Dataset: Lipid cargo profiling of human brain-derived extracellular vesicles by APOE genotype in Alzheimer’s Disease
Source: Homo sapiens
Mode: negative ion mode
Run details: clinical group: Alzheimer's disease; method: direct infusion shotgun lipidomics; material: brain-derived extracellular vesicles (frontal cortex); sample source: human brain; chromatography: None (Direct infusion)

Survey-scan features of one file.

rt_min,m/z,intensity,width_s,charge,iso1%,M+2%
0.03,750.545,8.5e5,40,-,-,-
0.03,857.542,7.4e5,14,-,-,-
0.03,830.523,7.0e5,16,1,42,-
0.03,766.539,7.0e5,43,1,50,-
0.03,726.545,6.3e5,34,-,-,-
0.03,716.524,5.5e5,20,-,-,-
0.03,885.681,5.2e5,15,1,56,31
0.03,791.543,3.5e5,21,-,-,-
0.03,764.524,3.4e5,20,1,49,-
0.03,852.506,2.9e5,20,-,-,-
0.03,776.559,2.7e5,36,-,-,-
0.03,611.096,2.6e5,4,-,-,-
0.03,806.547,2.4e5,28,-,-,-
0.03,728.562,2.3e5,32,-,-,-
0.03,847.553,2.2e5,40,-,-,-
0.03,865.656,1.9e5,35,-,-,-
0.03,878.522,1.8e5,12,1,54,-
0.03,799.529,1.8e5,8,-,-,-
0.03,762.506,1.7e5,34,-,-,-
0.03,854.522,1.6e5,12,1,56,-
0.03,746.514,1.6e5,27,-,-,-
0.03,835.627,1.5e5,22,-,-,-
0.03,763.511,1.4e5,7,-,-,-
0.03,812.509,1.3e5,34,-,-,-
0.03,826.679,1.3e5,4,1,59,-
0.03,723.517,1.2e5,8,-,-,-
0.03,854.503,1.2e5,4,-,-,-
0.03,853.580,1.1e5,3,-,-,-
0.03,918.544,1.0e5,40,-,-,-
0.03,947.672,1.0e5,5,-,-,-
0.03,592.950,1.0e5,2,-,-,-
0.03,647.466,8.2e4,3,-,-,-
0.03,726.947,7.6e4,4,-,-,-
0.03,919.675,6.5e4,2,-,-,-
0.04,827.639,3.1e5,16,1,59,31
0.04,828.562,2.7e5,8,-,-,-
0.04,701.532,2.5e5,32,-,-,-
0.04,644.503,1.9e5,15,-,-,-
0.04,828.506,1.6e5,18,-,-,-
0.04,728.525,1.2e5,11,-,-,-
0.04,870.515,1.1e5,3,-,-,-
0.04,794.508,9.7e4,3,-,-,-
0.04,882.554,9.2e4,9,-,-,-
0.04,950.533,8.6e4,6,-,-,-
0.04,851.660,8.5e4,3,-,-,-
0.04,920.928,8.2e4,3,-,-,-
0.04,922.632,8.1e4,6,-,-,-
0.04,855.591,7.9e4,4,-,-,-
0.04,825.666,7.0e4,6,-,-,-
0.04,808.668,6.6e4,3,-,-,-
0.05,742.540,5.8e5,40,1,45,-
0.05,745.559,1.9e5,20,-,-,-
0.05,902.548,1.5e5,8,-,-,-
0.05,781.538,1.3e5,32,-,-,-
0.05,902.606,1.1e5,32,-,-,-
0.05,875.678,1.1e5,6,-,-,-
0.05,874.609,1.1e5,34,-,-,-
0.05,753.564,1.0e5,17,-,-,-
0.05,872.533,1.0e5,39,-,-,-
0.05,842.522,9.4e4,3,-,-,-
0.05,841.505,9.3e4,6,-,-,-
0.05,701.496,9.2e4,3,-,-,-
0.05,892.931,9.2e4,3,-,-,-
0.05,848.512,8.8e4,3,-,-,-
0.05,870.555,8.6e4,8,-,-,-
0.05,843.539,8.0e4,7,-,-,-
0.05,943.804,7.3e4,5,-,-,-
0.06,673.482,3.0e5,44,-,-,-
0.06,922.657,1.1e5,4,-,-,-
0.06,832.530,1.0e5,5,-,-,-
0.06,805.543,7.8e4,4,-,-,-
0.06,889.564,6.9e4,4,-,-,-
0.07,879.608,1.9e5,40,-,-,-
0.07,626.952,1.1e5,44,-,-,-
0.07,947.514,8.4e4,10,-,-,-
0.07,851.528,7.6e4,5,-,-,-
0.08,892.646,1.2e5,36,-,-,-
0.08,842.935,8.2e4,3,-,-,-
0.08,836.620,7.5e4,3,-,-,-
0.09,784.507,1.4e5,36,-,-,-
0.09,901.628,1.1e5,13,-,-,-
0.10,722.514,2.7e5,32,-,-,-
0.10,862.609,1.4e5,39,1,51,-
0.10,733.259,1.3e5,20,-,-,-
0.10,792.938,1.2e5,29,-,-,-
0.10,714.507,1.0e5,5,-,-,-
0.10,757.503,9.6e4,5,-,-,-
0.10,819.553,8.6e4,6,-,-,-
0.10,754.942,7.3e4,5,-,-,-
0.10,774.545,3.9e5,32,-,-,-
0.10,905.659,2.2e5,20,-,-,-
0.10,802.522,1.9e5,6,-,-,-
0.10,627.532,8.5e4,8,-,-,-
0.10,869.555,8.0e4,5,-,-,-
0.11,744.556,4.9e5,19,-,-,-
0.11,717.527,2.4e5,32,-,-,-
0.11,779.580,1.9e5,14,-,-,-
0.11,752.560,1.8e5,10,-,-,-
0.11,859.532,1.7e5,12,-,-,-
0.11,818.489,1.4e5,19,-,-,-
0.11,729.564,1.3e5,20,-,-,-
0.11,769.596,1.1e5,12,-,-,-
0.11,949.566,1.1e5,38,-,-,-
0.11,893.539,1.1e5,9,-,-,-
0.11,594.341,9.5e4,18,-,-,-
0.11,774.965,8.9e4,5,-,-,-
0.11,866.520,8.4e4,14,-,-,-
0.11,654.948,6.9e4,7,-,-,-
0.12,830.553,7.9e4,6,-,-,-
0.13,809.062,6.9e4,4,-,-,-
0.16,758.571,1.2e5,22,-,-,-
0.16,818.583,8.1e4,17,-,-,-
0.16,742.333,7.6e4,5,-,-,-
0.16,855.525,7.6e4,6,-,-,-
0.16,855.592,6.8e4,6,-,-,-
0.17,594.379,8.8e4,10,-,-,-
0.17,736.488,8.4e4,6,-,-,-
0.17,881.520,1.2e5,43,-,-,-
0.17,783.537,7.8e4,10,-,-,-
0.18,792.556,1.7e5,32,-,-,-
0.18,844.536,1.7e5,19,-,-,-
0.18,724.530,1.5e5,20,-,-,-
0.18,698.973,1.1e5,6,-,-,-
0.18,718.539,9.0e4,15,-,-,-
0.18,655.563,8.3e4,21,-,-,-
0.18,715.571,7.9e4,11,-,-,-
0.18,700.485,7.3e4,3,-,-,-
0.18,848.510,6.9e4,8,-,-,-
0.18,920.927,6.7e4,7,-,-,-
0.19,894.626,1.4e5,25,-,-,-
0.19,592.363,9.8e4,17,-,-,-
0.19,870.515,9.4e4,12,-,-,-
0.19,571.497,9.1e4,34,-,-,-
0.19,871.535,9.0e4,7,-,-,-
0.19,788.583,6.7e4,10,-,-,-
0.19,715.003,6.7e4,5,-,-,-
0.19,773.554,6.6e4,9,-,-,-
0.20,619.918,1.1e5,18,-,-,-
0.20,676.949,8.8e4,17,-,-,-
0.20,582.438,8.0e4,6,-,-,-
0.20,851.527,7.8e4,5,-,-,-
0.20,914.502,7.0e4,4,-,-,-
0.21,710.623,8.1e4,17,-,-,-
0.21,842.934,8.0e4,12,-,-,-
0.21,763.526,7.2e4,3,-,-,-
0.22,802.521,2.2e5,83,-,-,-
0.22,630.207,1.2e5,39,-,-,-
0.22,698.471,8.8e4,9,-,-,-
0.22,564.331,7.5e4,12,-,-,-
0.23,752.560,1.3e5,5,-,-,-
0.23,838.524,9.7e4,24,-,-,-
0.23,845.630,7.8e4,8,-,-,-
0.23,641.350,7.1e4,15,-,-,-
0.23,819.536,9.8e4,4,-,-,-
0.23,821.517,8.0e4,8,-,-,-
0.23,785.511,7.2e4,3,-,-,-
0.23,832.645,6.7e4,3,-,-,-
0.24,876.670,1.9e5,40,-,-,-
0.24,799.566,9.7e4,9,-,-,-
0.24,866.661,9.2e4,7,-,-,-
0.24,736.989,8.4e4,18,-,-,-
0.24,841.536,7.9e4,34,-,-,-
0.25,875.658,1.6e5,12,-,-,-
0.25,853.509,1.3e5,12,-,-,-
0.25,803.524,1.2e5,64,-,-,-
0.25,868.535,8.3e4,8,-,-,-
0.25,922.657,8.0e4,41,-,-,-
0.25,870.554,7.6e4,3,-,-,-
0.26,834.623,2.3e5,34,-,-,-
0.26,818.549,1.8e5,9,1,54,-
0.26,846.661,1.6e5,35,-,-,-
0.26,854.502,1.6e5,17,-,-,-
0.26,795.598,1.5e5,32,1,49,-
0.26,781.573,1.0e5,7,-,-,-
0.26,804.540,9.1e4,18,-,-,-
0.26,710.471,8.6e4,9,-,-,-
0.26,727.492,7.7e4,3,-,-,-
0.26,772.520,6.5e4,6,-,-,-
0.27,850.666,1.5e5,23,-,-,-
0.27,798.530,1.2e5,40,-,-,-
0.27,631.508,9.8e4,40,-,-,-
0.27,763.570,9.4e4,10,-,-,-
0.28,594.963,7.5e4,11,-,-,-
0.28,854.935,6.6e4,5,-,-,-
0.29,606.453,8.8e4,8,-,-,-
0.29,794.508,7.9e4,9,-,-,-
0.29,774.965,7.8e4,5,-,-,-
0.29,826.558,7.7e4,6,-,-,-
0.29,601.461,6.8e4,8,-,-,-
0.30,893.538,1.1e5,23,-,-,-
0.30,850.558,1.0e5,40,-,-,-
0.30,627.532,1.0e5,34,-,-,-
0.30,823.565,8.8e4,12,-,-,-
0.30,728.525,1.2e5,25,-,-,-
0.30,844.539,1.2e5,3,1,60,-
0.30,714.507,7.8e4,5,-,-,-
0.31,874.655,2.4e5,40,-,-,-
0.32,859.531,1.8e5,18,1,68,-
0.32,918.664,1.3e5,14,-,-,-
0.32,819.536,8.4e4,8,-,-,-
0.32,871.571,7.0e4,5,-,-,-
0.33,873.679,1.0e5,40,-,-,-
0.33,858.624,9.8e4,38,-,-,-
0.33,661.547,7.2e4,4,-,-,-
0.33,869.555,6.9e4,8,-,-,-
0.34,918.666,1.3e5,18,-,-,-
0.34,825.933,1.1e5,12,-,-,-
0.34,677.492,7.9e4,38,-,-,-
0.35,875.678,9.7e4,37,-,-,-
0.35,763.527,9.2e4,46,-,-,-
0.36,950.533,6.6e4,7,-,-,-
0.37,714.499,1.1e5,21,-,-,-
0.37,965.561,8.1e4,14,-,-,-
0.37,650.368,6.9e4,12,-,-,-
0.37,614.528,6.8e4,13,-,-,-
0.37,836.580,2.1e5,43,-,-,-
0.37,738.504,2.0e5,40,-,-,-
0.37,892.534,1.9e5,40,-,-,-
0.37,871.535,1.0e5,20,-,-,-
0.37,740.012,9.7e4,5,-,-,-
0.37,876.937,9.0e4,3,-,-,-
0.37,715.570,8.3e4,4,-,-,-
0.37,805.503,8.2e4,5,-,-,-
0.37,710.973,8.0e4,8,-,-,-
0.37,580.363,7.6e4,8,-,-,-
0.37,606.378,7.3e4,6,-,-,-
0.37,854.556,6.9e4,7,-,-,-
0.37,870.556,6.8e4,5,-,-,-
0.37,718.539,6.5e4,6,-,-,-
0.38,819.615,8.5e4,20,-,-,-
0.38,694.957,7.5e4,4,-,-,-
0.38,887.850,7.3e4,3,-,-,-
0.38,782.567,6.6e4,7,-,-,-
0.38,827.494,6.6e4,4,-,-,-
0.40,864.650,2.6e5,19,-,-,-
0.40,699.479,1.4e5,26,-,-,-
0.40,866.521,8.8e4,3,-,-,-
0.40,781.572,6.7e4,4,-,-,-
0.41,752.559,1.7e5,10,-,-,-
0.41,826.490,1.5e5,25,-,-,-
0.41,727.474,8.2e4,13,-,-,-
0.41,727.492,7.9e4,6,-,-,-
0.41,869.555,7.8e4,8,-,-,-
0.41,742.333,7.7e4,22,-,-,-
0.41,842.627,7.4e4,7,-,-,-
0.41,783.538,7.3e4,3,-,-,-
0.44,870.555,8.8e4,8,-,-,-
0.45,621.947,7.4e4,7,-,-,-
0.45,644.960,7.1e4,15,-,-,-
0.45,856.498,6.7e4,4,-,-,-
0.46,594.341,8.5e4,19,-,-,-
0.46,819.552,7.6e4,15,-,-,-
0.46,662.504,7.5e4,6,-,-,-
0.46,953.841,7.5e4,7,-,-,-
0.46,936.939,7.1e4,8,-,-,-
0.46,868.536,6.9e4,7,-,-,-
0.47,710.472,1.2e5,12,-,-,-
0.47,787.569,1.1e5,20,-,-,-
0.47,752.557,1.1e5,6,1,67,-
0.47,774.965,9.4e4,39,-,-,-
0.47,740.012,8.7e4,4,-,-,-
0.47,659.520,7.5e4,34,-,-,-
0.47,608.321,7.5e4,8,-,-,-
0.47,785.512,7.2e4,8,-,-,-
0.47,763.570,7.0e4,7,-,-,-
0.48,882.514,1.6e5,11,-,-,-
0.48,810.565,1.2e5,37,-,-,-
0.48,830.552,8.0e4,18,-,-,-
0.48,602.176,7.7e4,15,-,-,-
0.49,775.936,8.6e4,7,-,-,-
0.50,701.495,7.9e4,7,-,-,-
0.51,917.541,1.7e5,31,-,-,-
0.51,918.671,1.4e5,7,1,48,-
0.51,627.476,9.0e4,28,-,-,-
0.51,592.363,8.7e4,59,-,-,-
0.51,872.639,7.5e4,4,-,-,-
0.51,647.466,7.1e4,4,-,-,-
0.51,867.521,6.8e4,11,-,-,-
0.51,822.528,2.8e5,36,-,-,-
0.51,786.567,1.7e5,40,-,-,-
0.51,859.532,1.5e5,11,1,58,-
0.51,752.559,1.3e5,9,-,-,-
0.51,760.551,1.1e5,43,-,-,-
0.51,757.503,1.0e5,25,-,-,-
0.51,965.561,7.5e4,21,-,-,-
0.51,889.563,7.1e4,6,-,-,-
0.52,899.531,1.1e5,40,1,81,-
0.52,942.926,9.3e4,5,-,-,-
0.52,842.934,8.6e4,17,-,-,-
0.52,851.659,8.6e4,25,-,-,-
0.52,943.804,8.3e4,20,-,-,-
0.52,694.957,8.2e4,20,-,-,-
0.52,916.522,8.0e4,15,-,-,-
0.52,870.515,7.6e4,16,-,-,-
0.52,915.525,7.4e4,10,-,-,-
0.52,884.569,7.3e4,12,-,-,-
0.52,783.537,7.1e4,3,-,-,-
0.52,815.528,7.0e4,8,-,-,-
0.52,758.490,6.9e4,5,-,-,-
0.53,818.582,9.6e4,84,-,-,-
0.53,698.471,9.5e4,14,2,67,-
0.53,866.520,7.7e4,19,-,-,-
0.53,828.537,7.6e4,10,-,-,-
0.53,878.520,6.9e4,3,-,-,-
0.54,715.570,7.4e4,4,-,-,-
0.55,725.939,8.7e4,5,-,-,-
0.56,794.568,8.5e4,15,-,-,-
0.56,634.336,6.5e4,6,-,-,-
0.57,660.554,7.0e4,20,-,-,-
0.58,659.947,1.0e5,16,-,-,-
0.58,655.563,9.5e4,21,-,-,-
0.58,700.485,8.9e4,13,2,78,-
0.60,835.568,9.1e4,32,-,-,-
0.60,843.539,8.5e4,6,-,-,-
0.60,795.048,7.3e4,3,-,-,-
0.60,752.536,6.9e4,3,-,-,-
0.60,950.534,6.8e4,10,-,-,-
0.60,868.536,6.8e4,6,-,-,-
0.60,839.641,6.6e4,6,-,-,-
0.61,901.628,7.7e4,19,-,-,-
0.61,656.511,7.7e4,32,-,-,-
0.61,682.574,7.2e4,4,-,-,-
0.62,825.933,8.5e4,11,-,-,-
0.63,714.500,1.2e5,8,-,-,-
0.64,697.611,6.7e4,2,-,-,-
0.64,826.556,6.7e4,5,-,-,-
0.64,718.540,7.7e4,7,-,-,-
0.64,856.499,7.3e4,20,-,-,-
0.64,912.569,6.9e4,3,-,-,-
0.64,867.522,6.7e4,9,-,-,-
0.64,650.368,6.6e4,10,-,-,-
0.65,736.989,8.8e4,10,-,-,-
0.65,594.379,8.0e4,9,-,-,-
0.65,808.056,6.6e4,7,-,-,-
0.66,845.611,9.3e4,43,-,-,-
0.66,947.514,7.8e4,24,-,-,-
0.66,845.537,6.7e4,9,-,-,-
0.67,698.973,8.1e4,7,-,-,-
0.67,781.572,7.6e4,12,-,-,-
0.68,594.963,6.9e4,10,-,-,-
0.71,842.548,1.4e5,2,-,-,-
0.71,798.565,8.6e4,4,-,-,-
0.71,915.525,8.2e4,8,-,-,-
0.71,826.557,7.7e4,7,-,-,-
0.71,710.973,6.5e4,18,-,-,-
0.71,788.507,6.5e4,8,-,-,-
0.71,793.559,8.2e4,32,-,-,-
0.71,607.935,7.9e4,3,-,-,-
0.71,832.515,7.0e4,4,-,-,-
0.75,859.532,1.7e5,18,-,-,-
0.75,772.520,9.2e4,15,-,-,-
0.75,718.540,8.4e4,4,-,-,-
0.75,794.506,8.1e4,6,-,-,-
0.75,772.536,7.1e4,5,-,-,-
0.76,756.518,9.1e4,29,-,-,-
0.78,765.554,1.2e5,4,-,-,-
0.78,860.538,8.1e4,19,-,-,-
0.78,772.551,1.3e5,10,-,-,-
0.78,800.505,1.1e5,40,-,-,-
0.78,752.559,1.0e5,12,1,45,-
0.78,851.659,9.9e4,4,-,-,-
0.78,851.528,9.1e4,82,-,-,-
0.78,799.531,7.7e4,4,-,-,-
0.78,819.536,7.4e4,15,-,-,-
0.78,942.927,7.3e4,14,-,-,-
0.78,870.554,7.0e4,23,-,-,-
0.78,819.615,6.9e4,11,-,-,-
0.78,912.570,6.8e4,6,-,-,-
0.78,606.378,6.8e4,7,-,-,-
0.78,644.960,6.7e4,13,-,-,-
0.79,949.566,9.7e4,36,-,-,-
0.79,748.501,9.2e4,10,-,-,-
0.79,794.951,7.7e4,7,-,-,-
0.79,869.555,6.8e4,6,-,-,-
0.79,950.533,6.8e4,7,-,-,-
0.79,601.461,6.7e4,9,-,-,-
0.80,783.537,7.2e4,10,-,-,-
0.80,763.570,6.5e4,6,-,-,-
0.80,799.566,6.5e4,5,-,-,-
0.83,668.379,6.9e4,12,-,-,-
0.84,594.379,8.3e4,36,-,-,-
0.85,772.520,6.8e4,10,-,-,-
0.85,715.572,6.8e4,19,-,-,-
0.85,851.564,6.5e4,8,-,-,-
0.86,794.568,9.2e4,17,-,-,-
0.86,729.384,6.8e4,6,-,-,-
0.87,728.525,8.3e4,6,-,-,-
0.87,843.538,8.3e4,21,-,-,-
0.87,830.552,6.9e4,12,-,-,-
0.87,869.555,6.6e4,5,-,-,-
0.87,845.537,6.5e4,4,-,-,-
0.88,642.946,1.0e5,44,-,-,-
0.88,947.515,7.2e4,8,-,-,-
0.88,811.569,6.6e4,9,-,-,-
0.89,556.305,7.7e4,28,-,-,-
0.89,785.512,6.6e4,19,-,-,-
0.89,922.657,6.5e4,4,-,-,-
0.90,576.955,8.5e4,9,-,-,-
0.90,703.507,7.5e4,6,-,-,-
0.90,727.492,6.5e4,6,-,-,-
